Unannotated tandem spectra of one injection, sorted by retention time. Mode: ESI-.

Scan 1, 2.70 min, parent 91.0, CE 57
64.7 92
59.7 89
56.6 99
54.8 100

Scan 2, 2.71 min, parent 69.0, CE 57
69.3 8
69.0 100
65.5 7
65.0 6
64.9 6
61.2 7
61.1 7
60.7 7
59.3 7
55.4 6
54.8 6
54.6 6
54.5 6
53.8 6
53.5 6
51.4 7
51.1 7
50.4 8

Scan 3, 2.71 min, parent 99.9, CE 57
99.9 100
95.4 7
92.7 8
81.8 7
56.3 8

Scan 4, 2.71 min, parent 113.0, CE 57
113.0 4
110.6 2
104.9 1
104.4 1
69.0 100
65.3 1
65.3 1
52.8 1

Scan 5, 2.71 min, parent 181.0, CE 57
136.9 42
113.0 95
103.8 17
101.1 17
92.9 100
87.0 33
69.0 75
66.1 19
54.4 18
52.0 16

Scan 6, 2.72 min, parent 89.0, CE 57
89.0 100

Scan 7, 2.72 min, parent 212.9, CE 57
213.1 10
212.9 19
118.9 100
113.2 8
72.2 8
53.7 8
52.0 7

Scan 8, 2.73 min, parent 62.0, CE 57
62.0 100

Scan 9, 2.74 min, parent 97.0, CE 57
97.0 9
97.0 17
85.2 6
79.0 100
62.6 6

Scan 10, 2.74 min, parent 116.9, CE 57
117.0 1
116.9 100
116.9 2
100.9 2
99.9 69
76.9 1
73.0 1

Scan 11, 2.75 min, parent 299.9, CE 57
261.1 52
231.9 100
208.3 44
202.6 51
187.9 94
176.1 52
128.4 53
126.0 51
113.0 59
104.9 61
99.9 66
51.2 44
50.6 49

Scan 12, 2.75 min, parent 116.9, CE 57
117.0 1
116.9 100
116.9 2
100.9 2
99.9 1
99.9 67
73.0 1

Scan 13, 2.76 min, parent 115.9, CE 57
116.1 6
115.9 100
99.9 73
92.3 3
81.2 3
61.9 2
51.1 3

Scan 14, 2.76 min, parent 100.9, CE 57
100.9 100
100.9 31
91.3 14
89.3 17
54.5 14

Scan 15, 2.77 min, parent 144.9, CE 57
134.5 7
117.2 8
115.9 100
113.5 8
99.9 19
57.6 6
57.2 6

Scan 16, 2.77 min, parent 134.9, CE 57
134.9 100
134.9 15
131.7 4
115.2 4
99.9 19
91.5 5
83.5 4
75.1 5
69.9 4

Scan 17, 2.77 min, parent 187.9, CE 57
150.7 20
121.4 17
119.5 18
116.9 28
115.9 43
99.9 100
93.9 17
91.7 19
89.2 18
75.5 19
68.6 17

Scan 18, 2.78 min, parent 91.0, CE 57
90.9 100
55.2 62
50.5 60

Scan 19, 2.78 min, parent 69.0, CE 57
69.0 100
55.1 6
51.8 6

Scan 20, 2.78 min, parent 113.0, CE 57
113.0 5
98.7 1
89.5 1
69.0 100
64.4 1

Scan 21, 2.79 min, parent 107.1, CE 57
107.1 49
97.2 5
95.9 4
95.5 4
75.0 100
73.0 67
65.5 4

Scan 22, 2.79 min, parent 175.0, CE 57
166.3 2
147.0 5
117.9 2
116.9 5
110.2 2
107.1 100
107.0 2
100.9 2
99.9 3
98.8 2
75.9 2
75.0 17
73.0 16
64.2 2
58.9 2

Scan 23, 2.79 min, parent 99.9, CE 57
99.9 100
76.0 5
66.2 6
59.2 5

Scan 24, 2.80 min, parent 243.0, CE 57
225.8 20
149.0 29
147.0 28
113.0 75
107.1 100
89.8 20
69.0 59
62.6 19
57.3 21

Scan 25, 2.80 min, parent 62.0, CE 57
62.0 100
50.4 1

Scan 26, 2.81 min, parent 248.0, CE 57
248.0 39
238.7 9
220.0 100
204.0 18
197.2 9
186.8 9
140.3 9
116.9 14
115.9 11
99.9 27
96.4 10
78.2 8
73.0 10
63.6 9

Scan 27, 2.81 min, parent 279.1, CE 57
279.1 14
266.9 9
231.4 8
171.0 48
149.1 100
131.1 11
130.0 11
105.1 29
95.7 7
88.5 8
81.1 8
77.1 8
73.4 7
62.1 8

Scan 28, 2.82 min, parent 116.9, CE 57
117.0 2
116.9 100
116.9 2
100.9 2
99.9 1
99.9 74
73.0 1

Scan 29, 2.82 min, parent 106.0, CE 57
79.5 97
79.0 100
74.0 100
69.6 79

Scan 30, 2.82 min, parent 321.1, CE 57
252.2 11
237.8 10
223.7 10
194.1 9
171.0 22
149.1 100
130.0 13
127.1 10
116.1 10
105.1 28
98.6 10
85.7 11
60.0 10
55.1 10

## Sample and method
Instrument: Thermo Q Exactive HF hybrid Orbitrap
Run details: run type: blank
Dataset: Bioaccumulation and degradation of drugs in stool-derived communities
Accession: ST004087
